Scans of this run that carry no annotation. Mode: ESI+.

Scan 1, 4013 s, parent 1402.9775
551.740	46
579.847	100
647.638	90
703.822	69
743.785	48
773.931	52
799.927	66
800.752	54
801.738	49
816.902	77
851.412	44
880.048	71
1275.667	45
1386.513	63

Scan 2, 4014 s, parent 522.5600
504.789	100

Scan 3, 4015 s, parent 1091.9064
433.450	5
456.499	4
473.528	8
487.546	15
488.570	12
505.568	51
532.577	11
533.578	9
553.816	5
587.770	25
825.991	7
1020.166	15
1043.229	5
1060.190	100

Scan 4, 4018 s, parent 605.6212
135.143	4
530.790	6
531.739	7
547.768	24
549.703	5
555.829	10
561.739	4
563.774	5
569.815	22
573.654	8
575.927	15
586.855	23
587.813	100
588.776	19

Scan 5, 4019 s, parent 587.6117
151.189	3
167.184	8
177.213	3
205.248	4
513.691	3
529.715	9
530.778	4
531.682	7
543.798	3
551.855	10
559.811	3
568.783	7
569.755	100
570.673	6

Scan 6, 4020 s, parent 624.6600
267.268	5
268.272	7
269.275	3
282.279	2
296.330	2
300.290	3
300.326	2
323.331	6
324.334	10
325.337	5
356.389	2
368.389	8
606.662	2
624.666	100

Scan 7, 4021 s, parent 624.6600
369.374	8
568.743	5
588.817	22
589.823	10
605.936	21
606.883	100
607.826	13

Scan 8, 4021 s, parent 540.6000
521.871	100
522.860	14

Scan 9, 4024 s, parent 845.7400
184.121	100
184.971	11
185.994	1
589.584	5
659.827	3
660.903	41
704.004	2
704.902	21
786.047	1
788.093	2
810.083	1
827.263	5
828.021	29
829.017	1

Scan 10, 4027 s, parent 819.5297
184.194	45
322.108	62
464.408	12
534.929	10
632.929	13
633.985	22
634.831	70
721.860	17
759.948	13
760.915	14
762.063	12
801.075	76
802.070	100
802.719	53

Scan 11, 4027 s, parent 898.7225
184.134	100
184.879	16
340.158	6
587.832	5
615.780	9
616.791	13
713.879	28
785.978	5
839.215	9
840.069	5
841.005	13
880.112	27
881.092	51
882.034	6

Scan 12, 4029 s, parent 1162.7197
325.314	17
538.861	15
539.782	38
561.634	27
587.838	21
603.674	20
622.946	16
623.905	58
624.875	100
625.836	50
991.041	17
1132.091	16
1145.518	19
1146.346	37

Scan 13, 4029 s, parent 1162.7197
325.330	13
538.919	28
539.863	17
540.881	8
559.628	14
602.727	11
622.973	61
623.882	100
624.894	78
911.675	9
989.957	15
1131.262	11
1144.404	18
1145.402	14

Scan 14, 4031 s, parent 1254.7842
325.279	100
429.439	94
457.561	80
533.583	61
561.578	66
651.647	74
665.626	54
667.669	83
691.756	54
694.780	90
1003.906	69
1081.870	93
1236.357	56
1237.424	98

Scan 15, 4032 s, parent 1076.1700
268.300	2
282.315	9
296.331	14
300.326	2
473.350	1
520.581	6
524.576	15
525.580	4
526.582	2
538.592	100
550.590	2
551.595	4
552.607	14

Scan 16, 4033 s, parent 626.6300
282.279	5
283.283	5
296.331	15
297.335	14
301.293	5
301.330	5
352.394	10
353.397	15
368.389	46
369.392	100
370.395	63
590.612	5
607.663	15
608.620	17

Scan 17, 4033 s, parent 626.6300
607.847	100
608.830	56

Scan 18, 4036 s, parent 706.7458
95.086	5
97.101	3
109.101	4
111.117	3
123.117	3
125.000	4
184.073	100
185.077	2
262.216	2
356.387	3
385.238	2
398.397	2
688.732	2
706.746	16

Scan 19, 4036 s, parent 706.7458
184.174	19
580.711	3
594.824	3
646.976	5
648.912	15
650.855	5
661.037	3
661.979	3
670.926	7
671.979	3
675.023	3
687.955	29
688.932	100
689.884	35

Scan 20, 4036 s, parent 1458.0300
733.885	37
851.664	55
852.797	86
853.802	92
856.271	50
877.808	37
880.931	65
883.861	42
897.856	63
1174.054	39
1368.345	49
1427.934	49
1439.903	100
1440.749	45

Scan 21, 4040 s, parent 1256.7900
326.359	48
430.396	48
534.485	49
562.638	48
588.645	49
653.726	92
654.649	95
666.751	56
669.610	63
670.725	62
1084.086	48
1196.480	47
1238.500	54
1239.279	100

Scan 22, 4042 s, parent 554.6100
298.303	2
535.944	100
536.951	6

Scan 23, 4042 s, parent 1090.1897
282.316	2
296.331	6
487.366	3
520.581	1
527.395	1
528.403	1
532.354	1
534.597	1
538.591	100
539.595	23
552.607	100
553.611	21

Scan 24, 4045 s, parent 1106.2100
296.331	4
297.334	3
534.592	1
535.602	1
552.607	49
553.611	100
554.614	51

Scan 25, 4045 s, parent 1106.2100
552.930	54
553.850	100
554.779	49
555.541	4

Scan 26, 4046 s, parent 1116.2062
106.914	3
108.990	2
109.893	2
272.761	3
296.330	5
372.116	2
454.198	2
487.367	11
527.393	7
528.398	5
529.405	6
552.608	96
564.608	100
823.763	2

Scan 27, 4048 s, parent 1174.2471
267.268	51
295.298	3
296.330	3
323.330	37
329.278	2
365.698	2
450.503	4
552.607	66
622.692	100
862.303	3
1080.139	3
1119.431	2
1162.823	2
1167.264	2

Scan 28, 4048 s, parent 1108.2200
93.129	1
126.984	1
134.881	1
165.047	1
296.333	2
297.334	4
497.106	1
552.610	13
553.611	67
554.614	100
555.618	66
556.621	16
566.143	1
707.894	1

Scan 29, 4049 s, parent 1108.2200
552.815	17
553.839	67
554.824	100
555.786	66
556.762	16

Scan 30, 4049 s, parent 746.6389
184.179	14
552.799	100
553.550	6
605.765	32
606.754	1
686.903	1
714.996	1
728.022	3
728.980	14
730.063	2

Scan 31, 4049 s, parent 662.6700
95.086	4
252.269	10
253.272	11
254.275	3
264.269	77
265.272	100
266.275	29
282.279	18
283.282	18
284.286	5
292.300	6
293.303	10
294.307	3
644.662	3

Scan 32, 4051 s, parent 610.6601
149.045	18
221.084	32
239.095	14
281.051	16
285.009	37
296.331	9
297.335	10
299.062	23
354.375	9
355.070	100
356.070	13
415.036	9
591.671	15
610.652	82

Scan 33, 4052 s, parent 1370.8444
494.524	37
577.795	37
743.706	37
758.461	49
769.882	38
795.948	45
811.979	80
819.000	46
823.944	60
851.779	49
936.225	51
1298.857	42
1353.650	100
1354.597	54

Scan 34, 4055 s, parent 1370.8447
533.430	30
741.834	29
743.604	29
768.905	45
784.673	41
787.045	33
795.959	36
809.781	33
810.547	43
819.318	100
821.359	35
1285.649	37
1352.546	58
1353.550	35

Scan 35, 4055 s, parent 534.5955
257.711	7
281.295	31
324.748	73
325.734	100
338.845	19
352.659	36
353.708	12
365.733	7
503.573	38
505.944	12
507.931	19
517.684	15
519.210	42
519.848	11

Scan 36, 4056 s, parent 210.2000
113.138	2
138.181	100
138.854	11
153.199	19
153.910	2

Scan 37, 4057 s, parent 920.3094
149.045	57
167.055	23
209.011	4
221.084	100
225.043	93
227.022	7
239.095	65
281.051	26
285.010	6
295.103	28
299.061	54
313.113	4
355.070	15
369.121	7

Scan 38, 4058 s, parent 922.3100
149.045	9
167.055	4
221.084	13
222.085	3
225.043	13
226.043	3
227.038	3
239.095	8
281.051	3
295.103	3
296.331	3
299.062	6
370.405	8
552.607	100

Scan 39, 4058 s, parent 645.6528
477.709	13
491.678	12
505.721	11
519.832	10
529.811	5
533.744	8
547.804	9
561.892	10
575.881	7
587.876	6
589.791	9
609.874	10
626.991	5
627.896	100

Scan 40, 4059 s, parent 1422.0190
574.822	25
576.877	20
821.778	27
822.799	24
829.384	20
847.007	22
847.734	56
848.768	100
849.846	73
850.783	62
875.956	30
876.718	23
1405.580	36
1406.973	21

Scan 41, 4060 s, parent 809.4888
307.316	3
340.109	40
434.906	18
436.754	2
552.857	3
626.753	5
630.479	3
735.987	3
749.737	8
750.853	16
753.031	3
753.979	10
791.058	18
792.354	100

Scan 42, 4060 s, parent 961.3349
705.897	10
902.227	6
903.063	11
904.352	9
905.150	5
905.990	5
909.133	7
911.181	14
926.264	6
927.160	48
928.134	18
944.276	58
945.103	100
946.219	37

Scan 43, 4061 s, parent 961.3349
577.775	6
603.922	6
605.786	5
643.835	7
901.386	4
902.297	6
908.144	8
910.107	20
925.512	12
926.145	37
927.117	26
943.195	36
944.125	100
945.091	59

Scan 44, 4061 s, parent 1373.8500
770.906	59
771.992	33
787.904	49
789.034	30
815.729	42
894.846	33
944.251	40
963.159	29
1086.319	35
1147.651	32
1313.470	67
1355.529	36
1356.528	100
1357.169	32

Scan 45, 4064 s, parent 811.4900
340.159	16
342.168	17
417.832	22
434.383	9
435.664	92
436.735	42
437.537	100
751.773	16
752.756	17
753.858	19
754.983	13
793.125	17
793.991	30
794.834	40

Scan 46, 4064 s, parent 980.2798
149.045	92
167.055	39
221.084	67
225.043	78
239.095	40
281.051	59
285.009	47
299.061	100
341.018	38
344.976	29
355.070	44
359.028	79
415.036	16
418.996	10

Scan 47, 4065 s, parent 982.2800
149.045	82
167.055	35
221.084	82
225.043	66
239.095	42
281.051	50
285.009	35
299.062	100
300.062	34
355.069	66
357.067	32
359.029	64
360.029	33
361.026	38

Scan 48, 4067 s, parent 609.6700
221.085	3
239.095	2
285.010	3
296.332	8
297.333	3
300.326	11
301.330	5
352.393	5
353.394	2
355.068	13
552.586	2
590.664	6
591.619	9
609.677	100

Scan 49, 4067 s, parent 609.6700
355.292	73
551.734	3
553.764	7
563.837	7
574.261	3
577.189	5
581.838	4
590.845	64
591.833	100
592.881	24

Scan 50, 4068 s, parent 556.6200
535.926	7
537.905	100
538.931	6

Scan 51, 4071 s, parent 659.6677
435.667	5
449.676	6
491.673	6
519.776	6
571.809	5
575.875	6
589.888	5
599.785	5
601.737	8
603.846	8
623.873	11
640.935	8
641.903	100
642.776	8

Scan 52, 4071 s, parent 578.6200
285.029	42
313.267	51
559.832	92
560.842	100
561.862	26

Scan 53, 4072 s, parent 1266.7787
325.286	100
429.406	65
457.220	56
533.627	87
639.640	63
663.770	90
664.735	75
665.641	74
666.691	52
680.805	62
691.667	93
1016.934	93
1094.985	77
1209.814	61

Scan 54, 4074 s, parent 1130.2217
120.055	4
198.113	4
346.046	5
380.120	4
474.181	4
501.378	11
543.435	7
548.387	5
552.607	88
553.606	5
577.610	6
578.623	100
860.006	4
1098.683	5

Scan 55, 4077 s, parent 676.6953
364.674	4
618.863	5
620.828	9
634.956	3
641.013	5
641.914	10
643.924	5
644.948	6
647.076	3
649.008	5
657.988	11
658.913	80
659.895	100
660.911	5

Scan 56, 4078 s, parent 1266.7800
339.363	39
429.469	53
457.472	43
605.901	42
606.897	63
663.738	100
665.660	53
703.710	36
706.855	36
769.709	45
1015.888	41
1093.781	79
1248.384	37
1249.274	39

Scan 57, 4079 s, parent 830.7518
184.195	43
534.713	5
645.971	14
689.901	100
757.060	6
771.060	8
772.024	6
773.053	8
775.063	10
795.112	5
799.244	5
812.185	18
813.059	89
813.983	16

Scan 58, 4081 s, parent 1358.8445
325.379	100
353.423	26
429.403	34
430.375	34
457.694	27
534.561	25
587.401	24
637.643	24
665.659	35
755.742	25
798.777	24
1031.037	29
1108.998	27
1187.071	59

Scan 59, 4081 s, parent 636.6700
523.846	6
576.838	5
578.851	22
580.861	5
590.852	98
591.758	5
592.808	7
593.914	14
594.861	7
601.924	11
606.896	6
618.028	10
618.905	100
619.843	34

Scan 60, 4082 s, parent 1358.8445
325.241	100
379.408	60
457.468	66
483.530	48
533.446	76
561.603	77
587.468	53
691.727	51
729.699	48
755.807	56
769.780	53
1107.956	98
1186.131	46
1340.479	55

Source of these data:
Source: Homo sapiens
MS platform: LTQ Orbitrap Velos
Study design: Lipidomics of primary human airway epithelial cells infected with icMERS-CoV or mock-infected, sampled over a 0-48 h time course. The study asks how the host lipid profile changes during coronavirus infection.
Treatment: mock infection
Time: 48 h
Method: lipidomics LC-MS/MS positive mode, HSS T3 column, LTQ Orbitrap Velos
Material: primary human airway epithelial cells
Title: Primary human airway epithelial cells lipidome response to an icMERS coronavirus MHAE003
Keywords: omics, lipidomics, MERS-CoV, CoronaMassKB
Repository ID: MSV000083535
